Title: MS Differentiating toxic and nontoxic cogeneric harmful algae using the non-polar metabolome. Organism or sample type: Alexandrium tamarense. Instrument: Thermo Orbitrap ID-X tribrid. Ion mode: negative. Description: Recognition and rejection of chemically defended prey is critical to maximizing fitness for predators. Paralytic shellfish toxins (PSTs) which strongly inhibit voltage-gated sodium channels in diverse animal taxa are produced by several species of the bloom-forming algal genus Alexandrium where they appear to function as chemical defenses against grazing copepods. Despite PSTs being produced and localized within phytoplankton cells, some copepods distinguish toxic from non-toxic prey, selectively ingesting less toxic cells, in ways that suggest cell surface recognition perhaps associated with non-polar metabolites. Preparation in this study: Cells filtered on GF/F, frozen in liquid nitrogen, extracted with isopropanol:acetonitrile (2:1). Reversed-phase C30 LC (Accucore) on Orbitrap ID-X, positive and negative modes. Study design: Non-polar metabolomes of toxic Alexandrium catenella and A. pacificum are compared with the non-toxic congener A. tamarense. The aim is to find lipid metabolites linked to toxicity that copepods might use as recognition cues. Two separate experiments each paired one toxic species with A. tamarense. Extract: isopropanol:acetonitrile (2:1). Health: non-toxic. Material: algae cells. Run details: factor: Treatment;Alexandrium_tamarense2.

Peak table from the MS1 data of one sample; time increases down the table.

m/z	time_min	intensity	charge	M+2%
727.516	3.90	1.8e5	-	-
633.546	3.90	1.6e5	1	-
717.474	3.90	1.6e5	-	-
870.610	3.91	7.2e5	1	21
451.416	3.91	4.2e5	1	-
439.416	3.91	3.2e5	1	-
648.484	3.91	2.4e5	-	-
695.445	3.91	2.1e5	1	-
649.614	3.91	1.9e5	1	-
617.551	3.91	1.8e5	1	-
857.651	3.91	1.8e5	1	-
738.532	3.91	1.8e5	-	-
618.474	3.91	1.5e5	-	-
585.328	3.91	1.5e5	-	-
619.375	3.91	1.4e5	-	-
649.468	3.92	8.4e5	1	-
521.459	3.92	8.1e5	1	-
481.427	3.92	7.2e5	1	-
649.577	3.92	6.9e5	1	11
551.506	3.92	6.2e5	1	-
772.558	3.92	5.4e5	1	-
605.551	3.92	5.4e5	1	-
679.588	3.92	5.1e5	1	-
972.627	3.92	4.8e5	1	-
671.510	3.92	4.6e5	1	-
647.598	3.92	3.7e5	1	-
577.520	3.92	3.7e5	1	-
861.517	3.92	3.5e5	1	-
700.477	3.92	3.0e5	-	-
677.572	3.92	2.8e5	1	-
875.562	3.92	2.7e5	1	-
607.530	3.92	2.6e5	1	-
827.589	3.92	2.2e5	-	-
647.562	3.92	2.0e5	-	-
507.443	3.92	2.0e5	-	-
551.469	3.92	2.0e5	1	-
737.630	3.92	1.6e5	-	-
1543.085	3.92	1.6e5	1	46
693.567	3.92	1.5e5	-	-
586.484	3.93	9.4e5	1	-
1043.561	3.93	7.0e5	1	32
565.520	3.93	4.6e5	1	-
621.546	3.93	4.5e5	1	-
693.604	3.93	4.4e5	1	-
721.635	3.93	3.6e5	-	-
695.619	3.93	3.2e5	1	-
707.619	3.93	2.9e5	-	-
819.451	3.93	2.7e5	1	-
751.646	3.93	2.5e5	1	-
691.588	3.93	2.5e5	1	-
1074.593	3.93	2.4e5	1	-
622.460	3.93	2.3e5	-	-
453.432	3.93	2.1e5	-	-
523.511	3.93	2.0e5	1	-
1092.568	3.93	1.9e5	1	-
811.475	3.93	1.6e5	-	-
765.625	3.93	1.6e5	-	-
747.614	3.93	1.5e5	-	-
823.667	3.93	1.4e5	-	-
1013.514	3.93	6.6e5	1	28
638.500	3.93	3.3e5	1	-
469.402	3.93	2.4e5	1	-
746.467	3.93	2.3e5	-	-
1615.128	3.93	1.6e5	1	-
1276.938	3.93	1.5e5	1	-
736.492	3.93	1.5e5	1	-
819.672	3.93	1.5e5	1	-
1203.953	3.94	2.3e5	1	-
851.509	3.94	1.5e5	-	-
1560.027	3.94	1.5e5	1	-
969.513	3.95	6.0e5	1	-
1632.071	3.95	5.5e5	1	46
1433.001	3.95	3.0e5	1	54
669.450	3.95	1.9e5	-	-
996.658	3.96	5.5e5	1	28
862.626	3.96	3.1e5	1	-
871.558	3.96	3.1e5	1	-
674.476	3.96	2.2e5	-	-
684.449	3.96	1.5e5	-	-
1129.914	3.96	1.4e5	1	-
883.519	3.97	7.9e5	1	17
1040.902	3.97	6.6e5	1	18
745.541	3.97	3.8e5	-	-
661.577	3.97	3.1e5	-	-
772.513	3.97	1.9e5	1	-
915.457	3.97	1.5e5	-	-
705.531	3.97	1.4e5	-	-
1239.972	3.98	3.9e5	1	32
1066.917	3.98	3.5e5	1	-
231.932	3.98	2.5e5	-	-
631.567	3.98	1.9e5	1	-
1567.091	3.98	1.8e5	1	72
970.521	3.98	1.4e5	-	-
771.518	3.99	2.2e5	1	30
635.537	3.99	1.5e5	-	-
909.579	4.00	8.4e5	1	21
459.409	4.00	8.0e5	1	32
583.414	4.00	6.5e5	1	-
790.561	4.00	5.3e5	1	-
651.484	4.00	4.3e5	1	-
486.428	4.00	2.5e5	-	-
864.546	4.00	2.2e5	-	-
981.488	4.00	2.1e5	-	-
750.552	4.00	1.9e5	1	-
786.530	4.00	1.7e5	1	-
565.483	4.00	1.6e5	-	-
883.849	4.00	1.6e5	-	-
775.646	4.00	1.5e5	-	-
725.481	4.01	8.8e5	1	-
717.495	4.01	6.2e5	1	-
988.520	4.01	5.2e5	1	-
501.396	4.01	5.1e5	1	-
1173.713	4.01	4.5e5	1	24
911.482	4.01	4.2e5	1	-
681.473	4.01	4.1e5	1	-
1054.917	4.01	4.0e5	1	-
1409.959	4.01	3.9e5	1	77
712.492	4.01	3.9e5	1	-
1105.913	4.01	3.5e5	1	41
982.490	4.01	2.4e5	-	-
825.540	4.01	2.2e5	1	-
681.604	4.01	2.2e5	-	-
537.426	4.01	2.0e5	-	-
665.572	4.01	2.0e5	1	-
721.599	4.01	1.8e5	-	-
698.467	4.01	1.6e5	-	-
835.569	4.02	9.3e5	1	15
699.465	4.02	6.9e5	-	-
655.515	4.02	5.1e5	-	-
648.453	4.02	4.9e5	-	-
383.353	4.02	4.6e5	1	-
724.484	4.02	2.7e5	-	-
917.543	4.02	2.1e5	1	-
715.500	4.02	2.0e5	1	-
655.458	4.02	2.0e5	-	-
552.546	4.02	2.0e5	-	-
700.492	4.02	1.9e5	-	-
707.583	4.02	1.9e5	-	-
1079.897	4.02	1.8e5	-	-
747.651	4.02	1.8e5	1	-
663.557	4.02	1.7e5	-	-
553.483	4.02	1.6e5	-	-
639.584	4.02	1.5e5	-	-
662.581	4.02	1.4e5	-	-
779.677	4.02	1.4e5	1	-
668.493	4.03	4.5e5	1	-
547.511	4.03	3.4e5	1	-
1025.253	4.03	2.8e5	1	55
1079.955	4.03	1.5e5	-	-
913.586	4.03	1.5e5	-	-
741.516	4.04	6.9e5	1	40
1080.933	4.04	4.6e5	1	-
705.542	4.04	2.5e5	1	-
710.558	4.04	1.7e5	-	-
779.641	4.04	1.5e5	-	-
973.965	4.05	2.0e5	-	-
889.578	4.05	1.5e5	-	-
1684.113	4.05	2.0e5	1	81
1616.112	4.05	1.9e5	1	80
677.490	4.05	1.4e5	-	-
1451.016	4.06	2.4e5	1	-
521.459	4.08	8.8e5	1	-
1593.112	4.08	5.3e5	1	54
797.516	4.08	4.9e5	1	-
1610.019	4.08	1.8e5	1	-
653.500	4.08	1.4e5	-	-
651.593	4.09	7.5e5	1	-
955.508	4.09	5.6e5	1	-
465.432	4.09	5.5e5	-	-
798.573	4.09	5.1e5	1	-
1155.929	4.09	2.9e5	1	-
735.614	4.09	2.6e5	1	-
173.435	4.09	2.6e5	-	-
1030.523	4.09	2.4e5	1	-
709.599	4.09	2.2e5	-	-
595.530	4.09	2.2e5	1	-
815.495	4.09	1.7e5	-	-
675.465	4.09	1.5e5	-	-
699.532	4.09	1.5e5	-	-
804.599	4.09	1.4e5	-	-
681.531	4.09	1.4e5	-	-
663.593	4.10	6.9e5	1	11
638.581	4.10	4.0e5	1	-
591.535	4.10	2.4e5	-	-
535.511	4.10	2.2e5	1	-
705.604	4.10	2.0e5	-	-
925.620	4.10	2.0e5	1	-
649.483	4.10	1.9e5	1	-
649.541	4.10	1.5e5	-	-
901.620	4.10	1.4e5	1	-
740.547	4.10	1.4e5	-	-
637.541	4.11	4.1e5	1	-
1009.591	4.11	3.4e5	-	-
725.548	4.11	3.2e5	1	-
195.811	4.11	3.1e5	-	-
1531.087	4.11	2.9e5	1	-
751.646	4.11	1.8e5	-	-
882.559	4.11	1.6e5	-	-
833.688	4.11	1.5e5	-	-
495.454	4.12	7.5e5	1	-
